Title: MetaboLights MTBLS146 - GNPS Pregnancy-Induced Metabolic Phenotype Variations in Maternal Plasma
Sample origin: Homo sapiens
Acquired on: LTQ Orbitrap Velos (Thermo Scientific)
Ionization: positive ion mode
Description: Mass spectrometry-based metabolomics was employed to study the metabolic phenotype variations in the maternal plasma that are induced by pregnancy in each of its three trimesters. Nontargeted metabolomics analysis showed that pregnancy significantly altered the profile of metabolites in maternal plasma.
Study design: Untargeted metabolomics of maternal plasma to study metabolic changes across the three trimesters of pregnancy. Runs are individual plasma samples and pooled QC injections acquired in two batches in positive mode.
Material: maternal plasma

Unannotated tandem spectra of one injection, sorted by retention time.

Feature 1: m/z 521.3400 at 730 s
    185.198 | 3
    502.726 | 100
    503.579 | 49

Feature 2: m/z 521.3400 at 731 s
    185.136 | 3
    502.674 | 100
    503.546 | 46

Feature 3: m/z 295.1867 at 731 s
    183.058 | 68
    218.899 | 6
    223.120 | 3
    232.892 | 100
    234.050 | 5
    238.240 | 4
    249.263 | 4
    251.165 | 10
    252.309 | 6
    254.225 | 4
    259.244 | 4
    262.292 | 4
    263.273 | 14
    265.282 | 11
    267.284 | 4
    280.286 | 4
    286.718 | 6

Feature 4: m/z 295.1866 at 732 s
    183.073 | 57
    218.938 | 7
    223.160 | 4
    232.930 | 100
    233.976 | 3
    237.258 | 5
    251.141 | 9
    252.167 | 4
    259.139 | 4
    262.220 | 5
    263.172 | 14
    264.225 | 6
    265.176 | 7
    286.704 | 4

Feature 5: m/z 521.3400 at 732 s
    502.528 | 100
    503.350 | 90
    504.235 | 4

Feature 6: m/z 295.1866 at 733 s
    183.068 | 78
    225.118 | 5
    232.863 | 100
    233.942 | 7
    250.296 | 6
    251.107 | 14
    252.294 | 3
    253.231 | 3
    263.257 | 10
    265.248 | 15
    267.306 | 7
    277.246 | 26
    280.296 | 4

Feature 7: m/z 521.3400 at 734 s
    185.189 | 3
    502.724 | 100
    503.480 | 30

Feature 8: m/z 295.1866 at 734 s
    183.044 | 52
    232.891 | 100
    234.023 | 6
    238.188 | 5
    250.223 | 3
    250.970 | 6
    252.114 | 3
    254.318 | 3
    259.054 | 4
    263.124 | 16
    264.152 | 5
    265.142 | 10
    267.261 | 3
    277.287 | 21
    286.990 | 3

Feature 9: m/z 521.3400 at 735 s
    502.660 | 100
    503.507 | 53
    504.281 | 3

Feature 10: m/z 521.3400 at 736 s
    185.180 | 3
    502.663 | 100
    503.573 | 50

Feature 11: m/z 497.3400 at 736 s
    185.187 | 6
    478.524 | 100
    479.357 | 90
    480.282 | 3

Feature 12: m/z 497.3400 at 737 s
    185.113 | 4
    478.664 | 100
    479.468 | 47

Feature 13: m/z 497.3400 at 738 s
    184.097 | 100
    185.072 | 8
    479.413 | 77

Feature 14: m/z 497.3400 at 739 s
    185.111 | 5
    479.480 | 100

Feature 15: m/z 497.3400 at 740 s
    184.104 | 100
    185.072 | 8
    479.394 | 77

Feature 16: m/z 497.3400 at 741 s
    184.115 | 100
    185.075 | 8
    479.415 | 71

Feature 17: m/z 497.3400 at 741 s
    184.102 | 100
    185.079 | 9
    479.389 | 76

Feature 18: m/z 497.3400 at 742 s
    185.138 | 4
    478.678 | 100

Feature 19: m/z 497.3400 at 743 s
    478.661 | 100
    479.411 | 24

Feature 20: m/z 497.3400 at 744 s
    185.070 | 12
    479.409 | 100

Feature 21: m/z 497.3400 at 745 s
    184.093 | 49
    185.059 | 5
    478.402 | 100
    479.322 | 59

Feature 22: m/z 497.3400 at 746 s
    184.076 | 27
    478.562 | 100
    479.358 | 26

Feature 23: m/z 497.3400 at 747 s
    184.107 | 100
    185.083 | 8
    479.416 | 89

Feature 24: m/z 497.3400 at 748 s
    478.722 | 100
    479.485 | 24

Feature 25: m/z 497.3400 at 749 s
    185.186 | 4
    478.672 | 100

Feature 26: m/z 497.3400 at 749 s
    185.063 | 13
    258.180 | 3
    479.379 | 100
    480.069 | 5

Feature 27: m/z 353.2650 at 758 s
    199.256 | 13
    223.154 | 17
    233.279 | 11
    241.193 | 12
    269.241 | 14
    281.265 | 17
    282.250 | 17
    293.002 | 81
    297.353 | 31
    307.272 | 47
    308.328 | 22
    309.245 | 62
    310.300 | 14
    311.168 | 37
    320.357 | 49
    321.348 | 45
    323.009 | 100
    324.214 | 16
    325.114 | 85
    330.222 | 14
    333.222 | 12
    334.380 | 12
    335.367 | 87
    336.412 | 58
    337.298 | 11
    338.283 | 22
    341.203 | 13
    349.318 | 14

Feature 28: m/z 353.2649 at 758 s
    133.168 | 11
    153.164 | 19
    181.089 | 15
    233.863 | 18
    237.239 | 11
    278.244 | 11
    281.344 | 19
    283.253 | 25
    291.071 | 14
    293.039 | 75
    296.135 | 12
    297.193 | 38
    300.271 | 11
    307.146 | 38
    308.355 | 23
    309.131 | 59
    310.232 | 34
    311.353 | 36
    320.346 | 71
    321.221 | 57
    322.343 | 13
    323.034 | 85
    325.175 | 100
    327.155 | 18
    334.713 | 17
    335.403 | 92
    336.372 | 91
    341.062 | 12

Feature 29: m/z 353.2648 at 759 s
    135.155 | 5
    174.092 | 4
    177.133 | 6
    181.127 | 8
    195.141 | 6
    213.182 | 9
    233.236 | 11
    241.103 | 6
    254.224 | 5
    265.167 | 7
    278.307 | 7
    279.323 | 9
    281.197 | 12
    290.122 | 9
    293.035 | 43
    295.281 | 11
    297.332 | 13
    309.226 | 38
    310.310 | 12
    311.224 | 24
    317.069 | 5
    319.892 | 15
    323.031 | 100
    325.182 | 53
    338.207 | 11
    339.106 | 11
    347.368 | 6
    351.431 | 5

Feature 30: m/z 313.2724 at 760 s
    95.094 | 44
    97.120 | 14
    103.105 | 5
    109.122 | 40
    111.113 | 7
    123.122 | 29
    125.123 | 9
    137.098 | 17
    139.150 | 4
    151.141 | 8
    165.101 | 9
    173.155 | 3
    187.155 | 4
    221.229 | 9
    239.256 | 47
    257.280 | 100
    281.285 | 14
